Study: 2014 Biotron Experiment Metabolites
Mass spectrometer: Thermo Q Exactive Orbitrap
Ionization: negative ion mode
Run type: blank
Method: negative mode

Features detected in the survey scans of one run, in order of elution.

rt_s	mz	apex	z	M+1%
777	238.0717	2.2e4	-	-
777	112.9822	7.4e4	-	-
777	430.9726	4.4e4	-	-
778	87.0082	1.3e5	-	-
778	142.9815	5.8e4	-	-
778	75.0080	5.9e4	-	-
778	112.9538	3.5e4	-	-
778	562.9566	1.8e4	-	-
779	520.9094	5.6e4	-	-
779	214.0508	4.7e4	1	19
779	183.9916	2.9e4	-	-
779	96.9597	1.2e5	-	-
779	127.0148	7.5e4	-	-
780	82.0405	1.7e4	-	-
780	142.9960	4.1e4	-	-
780	476.2780	1.7e4	-	-
781	139.0148	1.6e4	-	-
781	100.9333	6.7e4	-	-
781	249.1494	5.9e4	-	-
781	112.9530	3.4e4	-	-
782	87.0082	1.3e5	-	-
782	277.1437	6.5e4	1	20
782	134.0360	1.6e4	-	-
782	249.1130	2.9e4	-	-
782	231.1388	1.9e4	-	-
782	211.1337	1.8e4	-	-
783	96.9597	1.2e5	-	-
783	141.0306	1.7e4	-	-
783	112.9539	3.5e4	-	-
783	91.0273	1.6e4	-	-
784	505.1507	3.4e4	-	-
784	90.9801	2.7e4	-	-
784	451.2288	5.2e4	1	30
784	179.1076	2.4e4	-	-
784	263.1650	7.3e4	1	19
784	142.9814	5.5e4	-	-
784	519.2164	2.0e4	-	-
785	96.9597	1.1e5	-	-
785	303.0262	2.9e4	-	-
786	295.1550	8.4e4	1	20
786	384.2443	4.2e4	-	-
786	363.1428	2.4e4	-	-
786	301.2380	1.9e4	-	-
786	87.0082	1.2e5	-	-
786	187.0975	1.9e4	-	-
787	318.9517	1.7e4	-	-
787	321.1738	1.9e4	-	-
788	113.1100	1.7e4	-	-
788	176.9602	1.8e4	-	-
788	279.1634	1.9e4	-	-
789	87.0082	1.3e5	-	-
789	154.9740	3.7e4	-	-
789	119.9469	1.7e4	-	-
790	142.9815	6.3e4	-	-
790	396.9904	2.6e4	-	-
791	96.9597	1.2e5	-	-
791	98.9553	6.7e4	-	-
792	254.0435	1.7e4	-	-
793	112.9536	3.5e4	-	-
793	381.2259	2.3e4	-	-
793	313.2386	1.2e5	1	21
793	564.3304	2.9e4	1	44
793	445.1488	2.2e4	-	-
794	377.1604	7.8e4	1	20
794	110.0245	1.6e4	-	-
794	142.9959	3.8e4	-	-
794	106.0408	2.2e4	-	-
794	113.0170	3.6e4	-	-
795	310.1774	9.1e4	-	-
795	191.9318	1.7e4	-	-
795	361.1635	6.1e4	1	27
795	429.1497	2.6e4	-	-
795	339.1814	1.9e4	-	-
796	285.2068	4.9e4	-	-
797	89.0240	1.2e5	-	-
797	113.0241	2.9e4	-	-
797	266.1028	1.1e5	1	15
797	292.0800	1.9e4	-	-
797	334.0909	1.7e4	-	-
798	96.9597	1.1e5	-	-
798	379.2094	2.7e4	-	-
798	113.0105	1.7e4	-	-
798	140.9861	1.1e5	-	-
798	93.0075	8.8e4	-	-
798	371.2439	1.7e4	-	-
799	275.1686	2.1e4	-	-
800	223.1340	2.7e4	-	-
800	199.1338	1.7e4	-	-
800	215.1651	1.7e4	-	-
800	144.9432	1.6e4	-	-
800	113.0167	3.1e4	-	-
800	96.9597	1.1e5	-	-
801	253.1806	2.0e4	-	-
801	193.9070	1.7e4	-	-
801	345.1680	1.6e4	-	-
801	311.1681	1.4e5	1	21
801	89.0240	1.2e5	-	-
801	140.9861	1.0e5	-	-
801	142.9816	7.0e4	-	-
801	277.1808	4.2e4	-	-
801	413.1557	3.8e4	-	-
801	239.0670	2.0e4	-	-
801	279.1634	7.2e4	-	-
802	113.0168	3.5e4	-	-
802	379.1553	2.3e4	-	-
802	87.0082	1.2e5	-	-
802	314.2415	4.2e4	-	-
802	564.3307	2.4e4	1	21
803	421.1875	4.2e4	-	-
803	381.2258	4.0e4	1	22
803	356.2440	2.3e4	-	-
803	126.0196	1.6e4	-	-
803	229.1808	1.8e4	-	-
803	313.2386	1.9e5	-	-
803	308.0753	5.2e4	-	-
804	262.0691	4.4e4	-	-
804	389.1719	4.2e4	1	25
804	195.0784	1.8e4	-	-
805	89.0240	1.2e5	-	-
805	510.8819	1.7e4	-	-
805	271.2276	2.6e4	-	-
807	89.0240	1.3e5	-	-
807	113.0175	3.1e4	-	-
808	483.2731	1.9e4	-	-
808	465.2143	2.3e4	-	-
808	397.2268	1.6e5	1	23
808	110.0245	1.7e4	-	-
809	112.9539	3.2e4	-	-
809	211.1336	2.7e4	-	-
809	426.9234	1.6e4	-	-
809	113.0181	3.2e4	-	-
810	421.2260	2.5e4	1	15
810	441.2525	7.3e4	1	29
811	140.9861	1.2e5	-	-
811	300.1239	3.9e4	-	-
811	485.2783	3.5e4	1	32
812	112.9724	5.3e4	-	-
812	141.0306	1.6e4	-	-
812	93.0075	9.1e4	-	-
812	171.9469	1.9e4	-	-
812	230.9859	1.7e4	-	-
812	529.3049	1.6e4	-	-
813	100.9333	5.9e4	-	-
813	89.0240	1.3e5	-	-
813	98.9553	6.8e4	-	-
814	379.1553	2.1e4	-	-
814	299.2225	1.6e4	-	-
814	138.8601	1.6e4	-	-
814	75.0080	5.6e4	-	-
814	299.9190	1.9e4	-	-
816	544.9668	1.8e5	1	11
816	275.1656	1.7e4	-	-
816	269.2116	5.5e4	1	23
817	283.1914	2.8e4	-	-
817	416.3381	3.1e4	1	26
818	87.0082	1.1e5	-	-
818	480.9693	2.5e4	-	-
818	140.0352	2.3e4	-	-
818	109.0405	1.8e4	-	-
818	89.0240	1.3e5	-	-
818	75.0080	5.4e4	-	-
818	113.0241	3.2e4	-	-
818	139.0036	2.0e4	-	-
818	262.9759	1.8e4	-	-
818	377.1943	1.8e4	-	-
818	295.2272	2.6e4	-	-
819	111.0069	4.8e4	-	-
819	446.9881	1.8e4	-	-
819	113.0168	3.6e4	-	-
819	413.1194	2.9e4	-	-
819	345.1316	1.1e5	1	19
819	309.2067	9.7e4	1	21
819	112.9543	3.3e4	-	-
819	343.2850	1.7e4	-	-
819	92.0249	1.6e4	-	-
820	142.9816	7.2e4	-	-
821	433.2363	3.7e4	-	-
821	381.2259	1.9e4	-	-
821	190.0156	2.9e4	-	-
821	327.1966	5.8e4	1	26
821	171.9470	1.7e4	-	-
822	824.5447	1.6e4	-	-
823	129.0194	2.6e4	-	-
824	247.1334	6.3e4	1	18
824	128.9597	4.0e4	-	-
824	142.9816	8.3e4	-	-
824	144.9771	3.7e4	-	-
824	271.2276	2.0e4	-	-
824	140.9861	1.2e5	-	-
825	126.9050	4.4e4	-	-
825	92.0064	1.8e5	-	-
825	323.1896	4.2e4	1	23
825	259.0353	6.7e4	-	-
827	100.0037	3.3e4	-	-
827	256.0979	4.7e4	-	-
828	98.9553	7.5e4	-	-
828	75.0080	5.9e4	-	-
828	96.9597	1.0e5	-	-
828	171.9469	1.8e4	-	-
828	449.2128	1.6e4	-	-
